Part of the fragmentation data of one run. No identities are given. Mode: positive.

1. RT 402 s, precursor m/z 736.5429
dominant (> 70 %): 74.097
minor (10–30 %): 57.071 / 495.261
trace (≤ 10 %): 224.190 / 439.201 / 551.326 / 214.220

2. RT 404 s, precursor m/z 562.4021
dominant (> 70 %): 74.097
minor (10–30 %): 57.071
trace (≤ 10 %): 562.398 / 303.341 / 377.189 / 321.127 / 433.251

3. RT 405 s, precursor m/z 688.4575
dominant (> 70 %): 74.097
minor (10–30 %): 133.102 / 224.887 / 57.070
trace (≤ 10 %): 224.866 / 481.080 / 658.583 / 535.720

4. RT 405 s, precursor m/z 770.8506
dominant (> 70 %): 226.951
major (30–70 %): 90.977 / 158.964
minor (10–30 %): 362.925
trace (≤ 10 %): 303.338 / 294.938

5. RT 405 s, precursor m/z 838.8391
dominant (> 70 %): 226.951
major (30–70 %): 158.964 / 90.977
minor (10–30 %): 362.926
trace (≤ 10 %): 224.870 / 226.926 / 430.915 / 553.058 / 311.862

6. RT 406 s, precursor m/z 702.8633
dominant (> 70 %): 226.951 / 90.977
major (30–70 %): 158.964
trace (≤ 10 %): 303.332 / 362.927

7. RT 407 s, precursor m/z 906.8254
dominant (> 70 %): 226.951
major (30–70 %): 158.964 / 90.977
minor (10–30 %): 362.927
trace (≤ 10 %): 294.942 / 224.890 / 756.680 / 467.229 / 90.936

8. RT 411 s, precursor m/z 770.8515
dominant (> 70 %): 226.952
major (30–70 %): 90.977 / 158.964
trace (≤ 10 %): 362.926 / 303.331 / 226.926 / 294.938 / 702.917

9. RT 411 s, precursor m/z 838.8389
dominant (> 70 %): 226.951
major (30–70 %): 158.964 / 90.977
minor (10–30 %): 362.926
trace (≤ 10 %): 226.926

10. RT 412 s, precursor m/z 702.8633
dominant (> 70 %): 226.951 / 90.977
major (30–70 %): 158.964
trace (≤ 10 %): 362.927

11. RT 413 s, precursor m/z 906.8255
dominant (> 70 %): 226.951
major (30–70 %): 158.964 / 90.977
minor (10–30 %): 362.924
trace (≤ 10 %): 223.033 / 430.912 / 294.939 / 634.909 / 217.879 / 63.969

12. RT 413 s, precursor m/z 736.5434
dominant (> 70 %): 74.097
minor (10–30 %): 219.751 / 57.071 / 495.262
trace (≤ 10 %): 439.201 / 607.387 / 551.327 / 90.977 / 135.003

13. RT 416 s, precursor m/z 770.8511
dominant (> 70 %): 226.951
major (30–70 %): 158.964 / 90.977
trace (≤ 10 %): 362.924 / 303.323 / 294.939

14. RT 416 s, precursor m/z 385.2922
dominant (> 70 %): 385.294
major (30–70 %): 218.242
minor (10–30 %): 218.216
trace (≤ 10 %): 303.327 / 173.987 / 242.922 / 269.247 / 54.980 / 140.850

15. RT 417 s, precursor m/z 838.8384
dominant (> 70 %): 226.951
major (30–70 %): 158.964 / 90.977
minor (10–30 %): 362.926
trace (≤ 10 %): 294.940 / 430.915

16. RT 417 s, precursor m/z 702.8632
dominant (> 70 %): 226.951 / 90.977
major (30–70 %): 158.964
trace (≤ 10 %): 362.925

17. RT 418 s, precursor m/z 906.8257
dominant (> 70 %): 226.951
major (30–70 %): 90.977 / 158.964
minor (10–30 %): 362.926 / 221.051
trace (≤ 10 %): 430.911 / 294.939 / 492.272 / 167.999

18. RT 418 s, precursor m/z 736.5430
dominant (> 70 %): 74.097
minor (10–30 %): 57.070 / 219.744
trace (≤ 10 %): 495.264 / 439.206 / 219.771 / 551.329 / 383.138 / 607.389 / 571.940

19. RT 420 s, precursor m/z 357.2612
dominant (> 70 %): 357.260
minor (10–30 %): 217.957 / 217.985
trace (≤ 10 %): 71.087 / 287.159

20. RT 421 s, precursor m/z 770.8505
dominant (> 70 %): 226.951
major (30–70 %): 158.964 / 90.977
minor (10–30 %): 362.927
trace (≤ 10 %): 303.335 / 294.938 / 430.915

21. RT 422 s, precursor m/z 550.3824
dominant (> 70 %): 74.097
minor (10–30 %): 219.363 / 219.336 / 57.071
trace (≤ 10 %): 50.616 / 51.875 / 53.163

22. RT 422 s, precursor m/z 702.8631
dominant (> 70 %): 226.951 / 90.977
major (30–70 %): 158.964
trace (≤ 10 %): 362.924

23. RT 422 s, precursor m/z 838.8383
dominant (> 70 %): 226.951
major (30–70 %): 158.964 / 90.977
minor (10–30 %): 362.925
trace (≤ 10 %): 430.913 / 294.938 / 303.341

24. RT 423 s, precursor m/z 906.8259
dominant (> 70 %): 226.951
major (30–70 %): 90.977 / 158.964
minor (10–30 %): 362.928
trace (≤ 10 %): 430.912 / 226.976 / 294.940 / 830.191

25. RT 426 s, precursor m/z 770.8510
dominant (> 70 %): 226.951
major (30–70 %): 90.977 / 158.964
trace (≤ 10 %): 362.928 / 303.315

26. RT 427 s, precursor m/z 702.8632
dominant (> 70 %): 226.951 / 90.977
major (30–70 %): 158.964
minor (10–30 %): 219.155
trace (≤ 10 %): 362.924

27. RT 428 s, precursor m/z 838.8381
dominant (> 70 %): 226.951
major (30–70 %): 90.977 / 158.964
minor (10–30 %): 362.926 / 303.329
trace (≤ 10 %): 430.912 / 294.938 / 724.218

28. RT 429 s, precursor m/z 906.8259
dominant (> 70 %): 226.951
major (30–70 %): 158.964 / 90.977
minor (10–30 %): 362.925
trace (≤ 10 %): 430.912 / 303.331 / 294.939 / 226.976

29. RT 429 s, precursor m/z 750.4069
dominant (> 70 %): 709.380
minor (10–30 %): 693.349 / 216.922
trace (≤ 10 %): 80.948 / 226.952 / 90.977 / 158.964 / 471.151 / 331.146 / 750.399 / 653.315 / 248.755 / 201.892

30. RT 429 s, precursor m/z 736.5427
dominant (> 70 %): 74.097
minor (10–30 %): 57.071 / 495.267
trace (≤ 10 %): 303.328 / 439.202 / 383.139 / 720.660 / 551.327

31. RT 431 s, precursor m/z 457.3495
dominant (> 70 %): 457.351
minor (10–30 %): 303.335 / 184.890
trace (≤ 10 %): 233.077 / 131.011

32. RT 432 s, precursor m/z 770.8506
dominant (> 70 %): 226.951
major (30–70 %): 158.964 / 90.977
minor (10–30 %): 362.928
trace (≤ 10 %): 294.939

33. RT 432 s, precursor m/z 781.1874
dominant (> 70 %): 781.189
major (30–70 %): 104.107
minor (10–30 %): 132.101 / 303.314
trace (≤ 10 %): 303.348 / 60.082 / 554.464 / 61.089 / 555.541

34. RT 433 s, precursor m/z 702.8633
dominant (> 70 %): 226.951 / 90.977
major (30–70 %): 158.964
trace (≤ 10 %): 219.105 / 362.924 / 219.132

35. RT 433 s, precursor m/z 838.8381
dominant (> 70 %): 226.951
major (30–70 %): 158.964 / 90.977
minor (10–30 %): 362.927
trace (≤ 10 %): 294.939 / 430.911 / 303.323

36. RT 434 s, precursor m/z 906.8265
dominant (> 70 %): 226.951
major (30–70 %): 158.964 / 90.977
minor (10–30 %): 362.926
trace (≤ 10 %): 430.912 / 221.062 / 294.939 / 221.036

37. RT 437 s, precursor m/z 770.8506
dominant (> 70 %): 226.951
major (30–70 %): 90.977 / 158.964
minor (10–30 %): 362.924
trace (≤ 10 %): 217.953 / 217.980 / 294.938 / 303.331

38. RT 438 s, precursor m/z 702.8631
dominant (> 70 %): 226.951 / 90.977
major (30–70 %): 158.964
trace (≤ 10 %): 362.925

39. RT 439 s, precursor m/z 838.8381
dominant (> 70 %): 226.951
major (30–70 %): 158.964 / 90.977
minor (10–30 %): 362.926
trace (≤ 10 %): 430.912 / 303.331 / 294.938

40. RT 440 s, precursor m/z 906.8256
dominant (> 70 %): 226.951
major (30–70 %): 158.964 / 90.977
minor (10–30 %): 362.926
trace (≤ 10 %): 221.062 / 430.912 / 294.939

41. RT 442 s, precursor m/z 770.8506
dominant (> 70 %): 226.951
major (30–70 %): 90.977 / 158.964
trace (≤ 10 %): 362.927 / 294.938 / 303.343

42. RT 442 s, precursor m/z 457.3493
dominant (> 70 %): 457.351
minor (10–30 %): 221.158 / 184.889
trace (≤ 10 %): 221.184 / 74.097

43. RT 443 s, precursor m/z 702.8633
dominant (> 70 %): 226.951 / 90.977
major (30–70 %): 158.964
trace (≤ 10 %): 362.926

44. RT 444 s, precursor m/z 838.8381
dominant (> 70 %): 226.951
major (30–70 %): 158.964 / 90.977
minor (10–30 %): 362.926
trace (≤ 10 %): 430.911 / 294.937

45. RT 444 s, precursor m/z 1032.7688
dominant (> 70 %): 226.951
major (30–70 %): 216.922 / 158.964 / 90.977
minor (10–30 %): 352.896 / 420.883 / 80.948 / 303.328
trace (≤ 10 %): 362.924 / 149.018 / 300.856 / 108.098 / 117.856 / 149.115

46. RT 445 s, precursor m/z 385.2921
dominant (> 70 %): 385.292
trace (≤ 10 %): 62.991 / 103.071 / 301.712

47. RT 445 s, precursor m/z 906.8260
dominant (> 70 %): 226.951
major (30–70 %): 158.964 / 90.977
minor (10–30 %): 362.926
trace (≤ 10 %): 430.912 / 294.939 / 224.183

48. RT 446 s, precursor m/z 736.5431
dominant (> 70 %): 74.097
minor (10–30 %): 57.070 / 495.263
trace (≤ 10 %): 439.201 / 383.141 / 303.312 / 551.330 / 90.977 / 607.388 / 327.078

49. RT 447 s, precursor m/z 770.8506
dominant (> 70 %): 226.951
major (30–70 %): 158.964 / 90.977
minor (10–30 %): 362.927

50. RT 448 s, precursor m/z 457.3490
dominant (> 70 %): 457.352
minor (10–30 %): 224.880 / 184.888
trace (≤ 10 %): 252.877 / 366.427 / 53.903 / 222.229

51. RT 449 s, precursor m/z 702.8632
dominant (> 70 %): 226.951
major (30–70 %): 90.977 / 158.964
trace (≤ 10 %): 362.925

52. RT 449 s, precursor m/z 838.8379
dominant (> 70 %): 226.951
major (30–70 %): 158.964 / 90.977
minor (10–30 %): 362.927
trace (≤ 10 %): 294.940 / 430.914

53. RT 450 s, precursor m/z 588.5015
dominant (> 70 %): 74.097
major (30–70 %): 217.976
minor (10–30 %): 57.071 / 303.325 / 217.950
trace (≤ 10 %): 125.011 / 72.952

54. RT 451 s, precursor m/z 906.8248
dominant (> 70 %): 226.951
major (30–70 %): 158.964 / 90.977
minor (10–30 %): 362.925
trace (≤ 10 %): 430.912 / 294.939 / 362.878

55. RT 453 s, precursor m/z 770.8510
dominant (> 70 %): 226.951
major (30–70 %): 158.964 / 90.977
trace (≤ 10 %): 362.925 / 303.323

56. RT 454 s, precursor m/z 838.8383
dominant (> 70 %): 226.951
major (30–70 %): 158.964 / 90.977
minor (10–30 %): 362.927
trace (≤ 10 %): 430.912 / 294.938

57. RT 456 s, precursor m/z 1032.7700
dominant (> 70 %): 226.951
major (30–70 %): 216.922 / 158.964 / 90.977
minor (10–30 %): 352.897 / 420.883 / 80.948 / 362.924
trace (≤ 10 %): 430.910 / 294.936 / 877.570 / 322.853 / 83.101 / 237.091

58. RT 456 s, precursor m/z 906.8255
dominant (> 70 %): 226.951
major (30–70 %): 90.977 / 158.964
minor (10–30 %): 362.925
trace (≤ 10 %): 430.915 / 294.938

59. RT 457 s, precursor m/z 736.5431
dominant (> 70 %): 74.097
minor (10–30 %): 57.071 / 495.264
trace (≤ 10 %): 303.326 / 439.203 / 551.327 / 226.952 / 90.977 / 722.578 / 607.390

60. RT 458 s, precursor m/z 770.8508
dominant (> 70 %): 226.951
major (30–70 %): 158.964 / 90.977
trace (≤ 10 %): 362.927 / 294.938

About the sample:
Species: Bacillus subtilis
MS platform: Q Exactive HF
Preparation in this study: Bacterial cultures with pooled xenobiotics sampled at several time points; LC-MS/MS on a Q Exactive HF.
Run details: treatment: control (no xenobiotics); time: time point 3; method: Q Exactive HF
Project: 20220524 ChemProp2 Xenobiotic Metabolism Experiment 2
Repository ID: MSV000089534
